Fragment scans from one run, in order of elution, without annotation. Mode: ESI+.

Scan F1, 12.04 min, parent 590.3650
151.0951	54
202.1246	46
203.0960	44
234.1668	48
295.0860	62
329.2231	96
409.6543	56
431.2221	52
433.2602	58
435.7431	50
447.6844	83
502.3814	100
547.4272	46
554.3665	69

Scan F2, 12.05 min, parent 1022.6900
596.4314	1
653.4369	1
654.4379	1
671.4341	18
672.4369	5
677.4874	1
695.4977	1
696.5010	1
923.6029	1
1004.6648	3
1005.6701	3
1022.6765	100

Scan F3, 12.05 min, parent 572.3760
89.0609	35
117.0900	100
118.0945	41
175.1339	62
233.1818	54
309.6731	37
389.2520	31
442.2975	28
479.7394	28
487.3192	28
509.3619	33
516.2747	30
546.3757	38
572.3777	68

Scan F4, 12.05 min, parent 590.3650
107.0791	54
159.1410	79
175.1287	51
175.1394	65
192.0856	42
259.1637	60
373.7768	61
377.3117	42
408.0250	42
475.2996	100
492.2051	61
535.3349	93
546.0167	51
549.3058	49

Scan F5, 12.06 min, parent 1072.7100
601.3342	100
608.3566	73

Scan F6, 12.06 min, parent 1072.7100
533.6816	100

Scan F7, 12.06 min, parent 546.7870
86.0977	80
177.1155	53
322.0934	36
324.2563	44
375.2842	38
395.2425	42
418.7299	83
431.7209	66
465.1760	45
469.2153	67
501.3150	44
506.3294	45
510.2080	36
537.8207	100

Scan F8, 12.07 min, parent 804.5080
57.0772	1
207.2115	1
302.0898	1
529.1589	1
558.8186	1
576.8636	1
583.3981	1
597.8683	1
612.5903	1
701.1664	1
763.4449	1
763.7059	1
779.7297	1
804.5109	100

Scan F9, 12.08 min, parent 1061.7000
181.1727	48
578.3423	61
722.7531	56
724.9660	66
809.8860	69
881.0576	52
963.5995	100
1026.5851	48

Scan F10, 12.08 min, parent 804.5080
322.2487	1
383.3134	1
481.6855	1
499.1093	1
595.2416	1
625.9152	1
665.3568	1
689.4805	1
695.4689	1
769.6359	1
776.4835	1
804.5114	100

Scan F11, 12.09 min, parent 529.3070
175.0411	9
231.0993	9
271.0571	9
345.1462	9
379.2613	20
415.2852	13
417.1952	9
429.0025	24
448.2090	100
480.3025	21
489.2771	12
521.3344	18
521.8315	12
523.6867	16

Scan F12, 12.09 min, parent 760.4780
540.4618	1
540.4799	1
543.5113	1
658.3502	1
760.4841	100

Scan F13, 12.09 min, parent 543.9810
101.0687	45
117.0974	73
121.1044	52
144.0711	41
166.1603	42
193.2319	47
212.0603	79
287.1528	62
316.6759	73
373.1554	100
461.4450	56
463.1819	55
483.3156	62
515.3353	70

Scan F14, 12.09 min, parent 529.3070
89.0650	11
297.2656	11
303.7417	9
412.7104	12
415.2597	14
417.2845	11
418.1310	38
448.1811	10
448.2109	100
467.3830	10
488.4121	13
496.7971	13
497.3254	13
506.8432	10

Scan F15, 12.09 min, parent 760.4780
540.4531	1
760.4857	100

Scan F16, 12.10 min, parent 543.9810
89.0651	18
169.1584	10
185.0104	13
347.1848	15
430.2292	10
461.1405	24
463.1782	39
491.0286	13
503.3181	15
504.2831	11
528.4587	17
529.9825	15
536.8331	10
543.9891	100

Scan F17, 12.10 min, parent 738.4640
738.4045	1
738.4726	100

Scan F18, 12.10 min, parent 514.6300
149.0291	39
175.1173	88
247.2021	39
269.2629	68
297.1873	100
305.9655	48
365.2590	38
430.2916	65
448.2132	72
470.3168	38
470.4130	48
474.3822	65
490.4251	45
496.3935	42

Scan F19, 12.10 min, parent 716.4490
716.4600	100
716.5218	1

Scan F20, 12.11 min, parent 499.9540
80.0546	64
139.0308	62
144.0797	90
166.0966	74
171.0871	67
179.1138	59
205.0896	74
212.0908	100
213.8480	72
227.2007	62
339.3448	85
399.0228	72
460.1927	62
482.3376	87

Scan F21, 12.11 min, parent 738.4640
738.4718	100
738.8270	1

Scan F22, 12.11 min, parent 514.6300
117.0928	59
138.1059	49
261.1121	67
270.1157	47
271.3256	47
374.9803	47
386.3406	49
418.2955	55
463.7920	51
473.3159	55
475.3091	51
478.3408	100
487.5894	49
503.7710	49

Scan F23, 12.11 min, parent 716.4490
716.4594	100

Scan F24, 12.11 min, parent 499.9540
113.0779	47
133.0891	51
169.0866	47
249.1430	89
256.2561	49
297.2083	100
345.2232	43
359.2152	62
401.2174	81
419.2601	57
421.2737	70
437.2485	92
454.3035	49
459.3002	66

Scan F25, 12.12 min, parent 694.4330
694.4441	100

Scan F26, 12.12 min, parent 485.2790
79.0520	41
138.9162	55
177.0483	41
229.0495	49
229.0816	49
279.2005	43
309.1580	47
329.1812	63
343.1050	41
367.8115	57
426.3800	100
439.2689	43
444.2516	47
467.5214	45

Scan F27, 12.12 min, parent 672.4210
580.3945	100

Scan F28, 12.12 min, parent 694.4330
694.4451	100

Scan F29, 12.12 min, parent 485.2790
201.0544	68
207.2111	48
212.1342	53
251.1814	73
280.9706	71
298.2597	40
315.1548	40
336.0602	68
396.3127	48
439.2929	100
444.2118	45
445.3242	84
468.4597	68
481.2609	44

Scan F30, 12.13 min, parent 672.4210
672.4330	100

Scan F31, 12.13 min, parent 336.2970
67.0545	18
81.0709	41
83.0862	30
95.0869	100
97.1023	27
107.0848	17
109.1015	57
119.0864	18
121.1012	20
123.1147	15
123.1207	28
133.1016	23
137.1351	17
319.3026	26

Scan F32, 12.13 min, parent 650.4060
650.4199	100
650.4808	1

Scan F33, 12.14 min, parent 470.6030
151.1136	76
221.1243	100
283.1287	65
285.1889	59
289.3044	59
317.1530	65
319.1349	78
324.2980	65
359.2018	57
359.2282	65
425.3101	65
430.1772	81
452.3538	70
453.3360	70

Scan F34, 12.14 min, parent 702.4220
89.0593	32
133.0880	33
162.0464	13
177.1140	15
234.1925	15
471.3846	23
542.8525	13
623.3819	16
641.4250	15
661.1596	13
672.4427	32
672.9249	70
673.4401	100
673.9345	16

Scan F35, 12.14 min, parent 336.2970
81.0694	57
83.0855	33
93.0702	18
95.0862	100
97.1021	43
105.0703	20
107.0850	17
109.1019	76
121.1024	40
123.1162	34
133.1014	31
135.1178	28
147.1208	18
319.3022	21

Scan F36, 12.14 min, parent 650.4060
650.4194	100

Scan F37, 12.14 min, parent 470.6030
107.9680	56
143.1104	34
203.1220	75
222.1105	34
253.0760	34
285.2269	34
301.1628	39
359.2108	34
365.8488	48
412.3696	34
431.2410	49
444.3598	100
454.3752	77
463.2188	46

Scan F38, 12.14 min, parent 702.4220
115.0750	16
204.7725	35
319.0689	18
355.0659	22
371.1068	35
404.3885	17
437.3070	22
605.7479	25
656.7112	19
672.4276	63
672.9153	20
672.9449	100
673.4317	59
673.7462	19

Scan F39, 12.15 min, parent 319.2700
67.0571	21
79.0595	22
81.0701	70
91.0546	20
95.0861	100
107.0872	17
109.1020	67
109.1093	12
121.1038	21
123.1200	15
133.1007	10
149.1363	17
279.0988	10
301.2894	9

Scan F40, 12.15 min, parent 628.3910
628.4064	100

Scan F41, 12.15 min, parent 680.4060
133.0864	20
133.0914	25
135.1101	24
247.1612	18
438.3074	20
489.0981	17
629.1355	22
650.4255	36
650.9228	100
650.9425	35
651.4111	65
651.4305	33
651.9236	20
658.3962	41

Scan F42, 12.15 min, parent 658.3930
85.1035	32
89.0578	36
89.0638	60
133.0782	28
133.0911	33
155.1004	46
177.1148	100
416.3331	35
459.2912	38
628.3948	38
628.4162	48
628.8974	78
628.9237	59

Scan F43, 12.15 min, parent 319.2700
81.0698	80
93.0714	21
95.0862	100
97.1010	14
107.0868	24
109.1007	37
109.1082	47
121.0988	14
121.1069	15
123.1162	26
133.1032	15
135.1150	20
137.1400	15
221.2343	15

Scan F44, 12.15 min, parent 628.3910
628.4067	100

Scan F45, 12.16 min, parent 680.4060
133.0829	42
431.2387	33
432.4426	13
441.1394	15
504.1931	13
638.4042	14
650.4201	100
650.8325	15
650.9020	15
650.9282	37
650.9424	69
651.3935	17
651.4237	99
651.9274	20

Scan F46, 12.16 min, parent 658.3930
89.0604	37
133.0860	39
133.1001	40
177.1154	31
221.1340	55
311.2964	28
491.2706	30
594.9315	30
628.4101	96
628.9130	100
629.4013	52
629.9026	40
629.9241	86
636.3811	49

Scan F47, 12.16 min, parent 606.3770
606.3937	100

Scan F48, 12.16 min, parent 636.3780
89.0598	16
133.0802	27
133.0891	18
155.1024	30
309.2086	13
311.2558	14
365.4174	17
502.5175	15
508.8487	13
556.8615	12
606.3967	21
606.8940	100
607.3942	25
615.4033	13

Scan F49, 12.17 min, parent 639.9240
99.1258	34
175.0947	28
221.1340	26
290.2161	20
377.2360	25
471.2469	29
491.4662	36
551.5044	49
606.3876	66
606.4045	100
606.8606	20
606.8906	42
623.3388	33
631.4263	22

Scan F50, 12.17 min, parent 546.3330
101.0569	68
301.3282	70
305.1400	100
396.2422	96
515.2984	100
529.0078	83

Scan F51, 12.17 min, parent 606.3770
606.3940	100

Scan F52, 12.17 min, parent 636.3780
89.0605	30
111.0812	44
117.0912	83
133.0856	47
161.0284	46
177.1067	46
177.1188	38
352.1769	33
553.0170	48
606.3939	76
606.8799	100
606.9100	40
607.4014	51
607.9017	38

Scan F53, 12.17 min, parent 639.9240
87.0425	7
89.0620	14
210.1269	8
311.2940	7
347.0204	8
362.3423	7
595.4426	10
604.3882	10
605.4076	17
606.3605	10
606.3942	100
606.4189	34
606.9067	33
607.4297	7

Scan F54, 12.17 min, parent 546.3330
118.0900	67
347.3361	67
372.0627	75
422.1117	100
464.2010	80
464.2157	82
486.4389	66

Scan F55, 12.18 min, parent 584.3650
583.3882	1
583.8927	16
584.3834	100

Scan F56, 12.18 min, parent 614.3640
89.0511	20
89.0606	100
97.1083	31
102.0654	18
102.0740	22
133.0904	80
177.1109	19
424.9999	25
498.4038	18
528.8138	26
584.3660	21
584.3851	29
584.8835	68
592.5809	21

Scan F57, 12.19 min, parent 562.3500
562.3680	100

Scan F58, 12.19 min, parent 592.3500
87.0498	35
89.0556	77
133.0837	73
133.0954	47
142.1709	27
152.1105	31
177.1117	100
199.1257	43
235.1682	69
261.2682	38
272.2998	29
423.6945	34
524.3422	53
562.8628	56

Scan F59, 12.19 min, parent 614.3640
89.0631	18
133.0849	56
163.0467	19
236.1196	28
475.1800	15
490.0910	21
501.8041	16
584.3832	78
584.8641	16
584.8865	100
585.3689	24
585.4027	41
585.8870	33
591.3430	19

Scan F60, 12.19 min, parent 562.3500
562.3676	100
562.4188	1

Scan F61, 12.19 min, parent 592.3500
89.0613	33
102.0697	11
133.0885	100
155.1067	14
418.2534	12
537.3127	15
557.2454	17
562.3555	11
562.3821	34
562.8744	27
563.3762	17
563.8694	17
570.4626	15
581.2217	22

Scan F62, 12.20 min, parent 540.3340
540.3547	100
540.4742	1

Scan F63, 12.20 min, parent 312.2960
83.0810	1
88.0737	2
100.0763	2
102.0903	3
107.0843	2
116.1091	1
144.1360	2
158.1588	2
213.1288	1
256.2645	100
257.2669	13
271.1776	2

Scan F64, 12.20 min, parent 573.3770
133.0822	38
144.0878	40
166.0942	42
177.1086	32
292.1906	30
377.2427	34
413.2794	30
448.2143	33
473.3397	39
488.2366	32
540.3564	100
540.8545	81
546.3687	30
573.3849	50

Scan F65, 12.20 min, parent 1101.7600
1101.7462	100

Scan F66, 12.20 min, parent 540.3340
540.3548	100

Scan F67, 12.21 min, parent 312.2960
93.0703	2
102.0908	5
116.1075	6
130.1234	2
158.1538	2
164.9428	2
172.1672	3
199.1330	2
241.1978	3
256.2643	100
256.2866	3
257.2653	16
257.2797	4
296.1652	2

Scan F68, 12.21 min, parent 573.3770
117.0965	29
133.0870	49
144.0852	27
166.0897	23
265.1764	30
292.2097	20
400.3193	25
421.2461	21
457.3150	34
538.4333	26
540.3516	40
540.8503	100
564.3906	28
569.3186	27

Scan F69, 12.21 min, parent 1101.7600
1101.7458	100

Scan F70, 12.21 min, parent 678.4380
89.0600	96
247.1336	75
293.1968	79
519.2678	69
559.3608	73
672.1516	100

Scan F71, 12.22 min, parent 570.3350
87.0495	14
89.0582	23
89.0695	13
108.0840	13
117.0917	11
133.0827	13
133.0878	28
155.1015	13
177.1097	22
279.1949	11
540.3425	19
540.8566	20
541.3516	13
570.3422	100

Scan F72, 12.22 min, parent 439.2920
95.0845	57
135.1171	54
145.1006	38
151.0981	40
177.0742	47
241.1936	35
245.1568	72
318.9789	44
353.3181	68
398.2462	51
399.1859	100
399.2002	49
399.2915	40
439.2933	93

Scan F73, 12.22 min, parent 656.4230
117.0954	100
640.2274	50

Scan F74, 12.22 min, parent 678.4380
145.0710	100
410.0290	87
422.2021	71
505.3531	83
614.3314	62
643.4156	79
661.4288	85

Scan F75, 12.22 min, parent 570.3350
89.0625	86
117.0878	68
117.0935	47
133.0873	65
141.0561	44
170.1334	90
215.1705	48
265.1675	44
314.9709	71
375.2073	44
528.3701	45
540.3583	79
540.8608	100
541.3687	85

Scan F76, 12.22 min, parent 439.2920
125.1381	51
133.0867	43
163.0821	42
166.0646	49
205.1232	55
210.1133	83
221.2386	48
266.2624	42
268.2155	48
269.1869	43
299.9532	51
325.2654	46
399.1875	80
399.2733	100

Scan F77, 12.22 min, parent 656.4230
69.0753	49
175.1337	100
357.2710	45
377.2209	44
512.1884	59

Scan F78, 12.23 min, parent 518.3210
199.1825	100
328.1844	56
352.2500	68
441.2711	71

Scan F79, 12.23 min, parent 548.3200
87.0478	51
89.0615	46
102.0521	40
133.0854	62
239.1389	41
307.9485	39
390.2290	64
399.2415	100
451.3242	44
461.3195	82
489.2396	47
518.3467	75
518.8394	99
532.2112	42

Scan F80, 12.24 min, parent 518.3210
227.1704	71
227.1810	88
328.1927	68
441.2773	100

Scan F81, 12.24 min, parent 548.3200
80.0569	27
133.0949	27
199.1807	26
251.1499	29
272.9850	33
283.1242	48
310.1976	36
342.2101	44
377.2591	42
448.3456	29
452.3043	29
499.2029	28
507.3684	29
518.8397	100

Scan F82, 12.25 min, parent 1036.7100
441.2683	3
596.4273	5
667.4349	4
671.4381	4
685.4502	100
686.4548	27
695.5012	7
810.5531	3
923.5882	3
923.6132	7
924.6016	3
924.6347	5
1018.6829	26
1019.6855	11

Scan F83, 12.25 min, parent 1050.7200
455.2861	1
596.4282	1
681.4507	1
699.4648	18
700.4714	5
937.6216	2
938.6252	1
1032.6976	4
1033.6996	3
1050.7062	100

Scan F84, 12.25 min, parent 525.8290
84.0422	27
86.0969	97
102.0575	25
130.0491	29
199.1821	82
227.1762	100
229.1276	31
245.1944	51
342.1996	98
342.2188	41
352.2523	25
409.2836	38
427.2974	34
455.2872	79

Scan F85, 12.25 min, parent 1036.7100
441.2716	5
596.4280	5
659.4838	4
667.4453	3
685.4501	100
686.4563	27
695.4923	9
808.5880	4
905.6083	3
923.6114	13
924.6107	6
1018.6850	29
1019.6910	9

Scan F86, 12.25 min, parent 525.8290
86.0978	99
130.0540	35
199.1805	40
201.1199	20
223.2089	18
227.1777	100
229.1159	25
245.1841	21
267.2479	21
342.2031	62
352.2456	29
352.2622	23
455.2798	36
455.2993	27

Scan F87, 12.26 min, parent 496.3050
496.1359	1
496.3281	100
496.3859	1

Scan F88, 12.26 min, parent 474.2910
137.0677	68
183.1219	72
429.2713	100
433.2669	77

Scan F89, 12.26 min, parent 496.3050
133.0879	86
375.3850	100
419.2851	50
455.3002	51
456.3466	49

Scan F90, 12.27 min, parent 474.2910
89.0656	69
233.1586	100
247.1884	87

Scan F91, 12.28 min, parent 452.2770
89.0609	47
98.1040	45
124.0830	36
162.1392	42
166.1686	92
177.0903	45
192.1119	50
212.1337	42
275.2858	38
367.2719	43
410.3178	50
411.2670	33
411.2841	100
411.3331	53

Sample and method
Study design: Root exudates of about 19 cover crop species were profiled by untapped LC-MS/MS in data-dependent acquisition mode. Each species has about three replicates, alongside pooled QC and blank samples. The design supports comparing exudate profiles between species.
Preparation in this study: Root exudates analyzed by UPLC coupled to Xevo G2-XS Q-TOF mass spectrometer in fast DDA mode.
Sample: run type: pooled QC
Study: CoverCrop RootExudates LCMS/MS DDA
Keywords: cover crops
